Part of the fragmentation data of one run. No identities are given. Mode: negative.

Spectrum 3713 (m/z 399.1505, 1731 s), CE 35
Abundant (>33%)	354.2497
Low abundance (<8%)	236.1086	266.1157	282.2321	294.2938	303.9296	328.2021	335.1804	340.3162	355.7278	356.4349	381.8235

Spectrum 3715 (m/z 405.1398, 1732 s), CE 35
Abundant (>33%)	359.2190
Less abundant (8-33%)	197.1987	345.1525
Low abundance (<8%)	178.9891	241.1362	253.3149	259.2852	289.1435	299.2969	303.1161	329.1994	341.3271	343.1928	361.0800	373.0374	386.3677	387.2853

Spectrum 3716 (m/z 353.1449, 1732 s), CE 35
Abundant (>33%)	221.1501
Less abundant (8-33%)	161.0209
Low abundance (<8%)	100.9902	189.0449	233.1411	293.0644	307.2261

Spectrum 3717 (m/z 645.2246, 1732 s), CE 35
Abundant (>33%)	341.1965	351.3210	451.0355	468.3100	480.8517	501.3594	525.1208	542.3358	547.3900	559.2576	627.1949
Less abundant (8-33%)	238.1096	279.1326	282.8824	394.4617	425.1020	435.1149	486.3732	553.3013	555.2719	563.0792	571.5720	585.1171	597.3547	601.6227

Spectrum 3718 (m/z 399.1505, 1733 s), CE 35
Abundant (>33%)	354.2288
Low abundance (<8%)	136.9792	171.1118	186.0692	225.8960	242.0973	254.3046	299.3285	314.2067	320.1249	327.3778	341.1396

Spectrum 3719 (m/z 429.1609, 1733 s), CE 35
Abundant (>33%)	383.1894
Less abundant (8-33%)	343.2695	385.1136
Low abundance (<8%)	220.1222	263.8631	267.2083	275.1365	296.3496	312.8213	314.1977	316.2546	337.0141	341.2286	353.1052	368.9338	401.3206	411.0961

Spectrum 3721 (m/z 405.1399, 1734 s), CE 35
Abundant (>33%)	359.1911
Low abundance (<8%)	179.0277	197.1187	345.2961	361.1932

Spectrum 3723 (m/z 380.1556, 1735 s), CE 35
Abundant (>33%)	146.0040	308.1974	362.2562
Less abundant (8-33%)	290.2503
Low abundance (<8%)	160.9464	173.2051	200.0899	217.0320	218.1271	260.1510	263.1646	333.2807	334.2259

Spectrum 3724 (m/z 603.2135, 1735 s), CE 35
Abundant (>33%)	559.2523	585.3434
Less abundant (8-33%)	309.2112	426.3761	465.1812	497.1314	519.2919	521.1984	557.4383	558.1797	583.3101
Low abundance (<8%)	431.4844	456.7299	517.3653	568.3903	584.2629

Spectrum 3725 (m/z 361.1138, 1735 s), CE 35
Abundant (>33%)	153.0439	314.8920	343.1454
Less abundant (8-33%)	155.0327	161.0141	181.1333	207.0530	235.0729	273.1276	313.3181	317.1043	346.2418
Low abundance (<8%)	115.9522	123.1049	127.9160	136.9851	143.1094	157.0372	166.9164	169.1959	179.0311	193.0293	198.9992	215.1929	220.9585	232.1362	253.2045	259.1359	271.0707	283.1950	298.3719	299.2049	301.2574	309.1995	318.3479	330.9954

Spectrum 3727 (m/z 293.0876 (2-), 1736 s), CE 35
Abundant (>33%)	138.0846	184.0865	233.0143	275.2480
Less abundant (8-33%)	130.9820	162.9024	170.9977	181.9603	211.1464	231.2523	245.0461	246.7609	249.0937
Low abundance (<8%)	101.2844	108.8213	136.9492	161.0599	164.0940	173.2865	189.0465	191.0405	221.2023	223.1158	227.3614	247.9897	250.9943	274.2772	276.0786

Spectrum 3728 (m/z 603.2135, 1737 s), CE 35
Abundant (>33%)	559.3903	585.1627
Less abundant (8-33%)	335.9634	413.2149	431.5107	487.4225	495.2133	540.1934	561.4254	584.5089
Low abundance (<8%)	341.1619	422.2745	469.1064	530.2260	558.4276

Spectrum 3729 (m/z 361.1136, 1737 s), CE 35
Abundant (>33%)	152.9888	161.0610	315.0632	343.0975
Less abundant (8-33%)	181.1630	273.0447	314.3447	316.9321	346.3372
Low abundance (<8%)	127.9458	135.1431	138.9673	143.0684	143.9323	151.1752	159.0254	176.9227	179.1224	180.1388	197.1273	198.8826	203.9190	206.9628	215.2512	232.0876	237.1468	242.0421	253.0569	275.2715	283.1969	298.1601	301.2325	303.1719	316.0527	329.0061	331.0860

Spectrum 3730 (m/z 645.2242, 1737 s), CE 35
Abundant (>33%)	351.2978	397.1122	539.4695	600.3868	601.2015	627.0767
Less abundant (8-33%)	231.0109	291.0162	307.1698	415.3178	439.0944	478.8918	480.0339	513.4529	514.3399	547.0259	557.3391	583.9280	627.7086	630.6462
Low abundance (<8%)	309.0277

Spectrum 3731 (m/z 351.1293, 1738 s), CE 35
Abundant (>33%)	189.0191	261.1043	291.1653
Less abundant (8-33%)	170.9840	231.1558
Low abundance (<8%)	127.0899	129.0792	160.9930	178.9593	305.1460	321.2265	333.0027

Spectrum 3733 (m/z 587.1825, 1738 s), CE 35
Abundant (>33%)	248.8706	292.8029
Less abundant (8-33%)	302.1102	351.1714	471.2971
Low abundance (<8%)	207.0364	271.1682	305.7317	333.0847	379.1458	455.2784	527.1960	541.3803	543.5606

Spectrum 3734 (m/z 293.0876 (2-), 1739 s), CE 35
Abundant (>33%)	275.1457
Less abundant (8-33%)	138.0959	161.4185	164.1296	191.0442	249.1819
Low abundance (<8%)	88.9769	127.9791	144.0947	184.0347	187.1336	199.2556	206.0625	263.0468	265.3748	475.2120

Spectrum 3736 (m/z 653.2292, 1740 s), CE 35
Abundant (>33%)	353.2245	567.4119
Less abundant (8-33%)	358.8453	490.6628	519.3881	523.4624	607.5160	609.2503	611.1741	635.1542
Low abundance (<8%)	254.0250	271.9348	418.2059	471.0895	491.3138	625.4026

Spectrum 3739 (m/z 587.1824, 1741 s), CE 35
Abundant (>33%)	248.7662	293.2223	351.0725
Less abundant (8-33%)	207.0990	272.8376	279.2592	306.3662	411.3558	416.7479	472.3310	483.4079	541.4317
Low abundance (<8%)	305.3765

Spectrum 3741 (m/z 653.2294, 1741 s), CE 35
Abundant (>33%)	567.3386	617.2555
Less abundant (8-33%)	293.1373	299.2576	353.3056	376.1995	411.4171	488.9496	538.5231	635.2471
Low abundance (<8%)	359.4327	431.5021	480.2745	487.3210	565.4319	609.2521	633.2219	634.4927

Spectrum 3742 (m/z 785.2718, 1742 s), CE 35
Abundant (>33%)	491.2403
Low abundance (<8%)	288.9618	306.1201	433.3660	447.4250	650.4391	653.5122	668.4885	699.2690	740.1478	748.6816	755.2919

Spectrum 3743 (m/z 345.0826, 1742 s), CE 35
Abundant (>33%)	299.0890
Low abundance (<8%)	141.0556	162.9733	165.0338	229.2206	230.0329	267.1962	280.9960	318.3910	327.2334

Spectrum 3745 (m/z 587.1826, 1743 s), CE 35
Abundant (>33%)	248.8860	292.7736
Less abundant (8-33%)	207.2136	250.0296	293.8470	351.0657
Low abundance (<8%)	208.0328	236.1861	254.0788	271.7707	291.7466	306.0263	315.0209	348.3534	352.3691	356.2834	379.7149	406.1616	408.3371	456.4534	458.4759	471.4634	473.4255	500.1353	512.4346	525.1578	539.5057	540.1364	544.2542	551.1643	552.3391	554.2700	569.4008	570.0887

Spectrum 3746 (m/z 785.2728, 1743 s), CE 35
Abundant (>33%)	491.2922
Low abundance (<8%)	310.3180

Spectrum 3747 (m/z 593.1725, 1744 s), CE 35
Abundant (>33%)	323.0703	333.1275	507.9658	516.6014	533.0037	548.4248	575.2012	576.5015
Less abundant (8-33%)	206.8200	208.2578	249.0336	250.2440	283.2857	299.7211	382.4438	389.3412	392.2014	393.0097	406.2706	453.3955	463.4731	474.8459	479.5563	493.3146	495.1478	498.5363	540.1472	549.7374	577.3110

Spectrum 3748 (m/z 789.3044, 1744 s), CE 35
Abundant (>33%)	495.3890
Low abundance (<8%)	248.9586	293.1580	310.9870	363.1878	493.2034	494.2720	771.6677

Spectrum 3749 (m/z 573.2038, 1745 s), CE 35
Abundant (>33%)	397.3538	455.3977	537.3388	555.6360
Less abundant (8-33%)	224.9242	365.1585	411.1703	426.1396	459.3547	475.2662	486.1407	506.9797	513.2257	529.3615
Low abundance (<8%)	235.2450

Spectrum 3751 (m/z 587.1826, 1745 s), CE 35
Abundant (>33%)	248.8758	249.9409	293.8209	570.3127
Less abundant (8-33%)	207.1564	351.1184	500.2193	544.2331	569.4512	571.3730
Low abundance (<8%)	192.9486	340.1597	345.2601	370.0837	380.4254	391.2239	399.9355	403.2311	407.4305	437.4590	467.3038	472.6784	479.9283	505.5739	528.4721	539.4293

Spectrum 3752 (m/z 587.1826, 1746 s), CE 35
Abundant (>33%)	248.8390	250.1254	570.6956	571.3058
Less abundant (8-33%)	207.9679	251.1816	292.8041	294.9331	297.9876	376.2902	395.1094	461.4599	474.4367	490.9362	502.3502	524.9364	552.0823
Low abundance (<8%)	179.1870	189.1485	207.1396	275.1348	277.1171	310.0801	350.9879	353.0642	392.2336	406.8607	415.4877	427.3387	467.4011	493.0756	501.1823	528.3281	529.0494	535.3721	553.3257

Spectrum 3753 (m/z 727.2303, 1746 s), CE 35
Abundant (>33%)	433.2239
Less abundant (8-33%)	709.1898
Low abundance (<8%)	249.0273	292.8852	300.8569	405.0025	623.2007

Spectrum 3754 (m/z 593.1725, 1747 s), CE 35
Abundant (>33%)	248.8850	292.9193	299.1223	410.1667	548.8541
Less abundant (8-33%)	209.9629	267.0438	290.9773	411.3139	429.7308	431.0486	461.0760	475.3837	482.1537	507.3668	518.9377	547.5920	557.4280	575.0801
Low abundance (<8%)	272.2252	277.1905	389.3384	399.9741	420.3345	439.4853	447.1859	491.5280	503.1360	509.1394	541.1904	546.9759	551.3620

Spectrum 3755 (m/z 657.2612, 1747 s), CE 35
Abundant (>33%)	249.0617	362.9312	494.4573	509.6669	537.1647	570.0969	572.4963	616.4706	640.1729
Less abundant (8-33%)	250.2876	306.1482	328.1710	364.2565	491.1644	496.2896	560.3969	568.2891	571.2631	596.4417	597.7758	614.4661	626.1763	634.1261

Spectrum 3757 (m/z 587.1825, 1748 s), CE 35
Abundant (>33%)	571.2264
Less abundant (8-33%)	251.1661	292.7666	294.2897	352.1868	409.3812	473.3857	491.3450	509.2534	539.3337	553.4225
Low abundance (<8%)	206.8400	225.0247	249.0131	250.1825	252.8798	295.1259	310.7217	336.1656	412.4446	416.4933	438.8905	451.4502	461.3079	471.0431	528.3033	534.1462	540.9513	542.3072	542.9227	547.5339	570.2056

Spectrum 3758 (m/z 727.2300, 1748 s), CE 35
Abundant (>33%)	433.1630	709.3188
Low abundance (<8%)	248.8895	301.0985	303.0668	321.2902	387.0787	404.9747	431.1397	623.0987	685.1357	708.6236

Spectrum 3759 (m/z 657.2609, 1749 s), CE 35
Abundant (>33%)	227.1544	364.2730	466.2794	488.5135	496.2946	571.2340	614.5287	628.7906	640.2567
Less abundant (8-33%)	250.1350	294.2018	363.2201	391.8463	537.2649	572.6886	582.5283	595.4849	624.3361	640.9562

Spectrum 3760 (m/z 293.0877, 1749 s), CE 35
Abundant (>33%)	249.2363	251.2465
Less abundant (8-33%)	87.0374	98.9791	113.1424	136.9030	142.8819	172.9188	234.8254	253.3177	264.9313	276.9625
Low abundance (<8%)	150.8974	158.8312	205.1906	209.1737	237.0554

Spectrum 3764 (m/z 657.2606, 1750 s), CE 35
Abundant (>33%)	363.1643
Less abundant (8-33%)	249.0130	571.2088	612.6397
Low abundance (<8%)	206.8005	272.1512	319.0400	405.1619	449.2235	495.4327	521.3740	523.0699	536.7877	541.3221	554.9789	622.8001	623.5284	638.5248	639.6313

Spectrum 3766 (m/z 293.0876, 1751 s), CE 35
Abundant (>33%)	248.9170	251.0459	277.1429
Less abundant (8-33%)	152.9917	157.9893	161.0393	205.2009	233.0284
Low abundance (<8%)	97.0516	162.9984	174.9570	179.0904	241.2509	279.2173

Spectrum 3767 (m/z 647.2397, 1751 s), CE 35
Abundant (>33%)	355.1866	427.1277	513.4376	520.3217	545.5042	563.3739	631.3384
Less abundant (8-33%)	240.8453	330.0090	380.4143	423.1251	501.2643	515.5577	534.3719	602.5014	617.1915
Low abundance (<8%)	199.1571	533.3404	560.4293

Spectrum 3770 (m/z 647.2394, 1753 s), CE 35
Abundant (>33%)	353.2214
Less abundant (8-33%)	249.0934	293.0408	545.3906
Low abundance (<8%)	207.0017	292.2784	373.3115	397.1831	440.1694	443.3694	470.1492	541.3214	585.3162	602.2076	605.2479	611.2084	615.1370	617.2621	627.3391	628.4661	629.2774

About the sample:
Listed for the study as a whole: Petroselinum crispum, blank sample
MS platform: LTQ-FT (Thermo Fisher Scientific)
Sample: cultivar: Paramount; organism: Petroselinum crispum; treatment: cultivation shelf grown; tissue: shoot
Dataset: LC-MS analysis of parsley
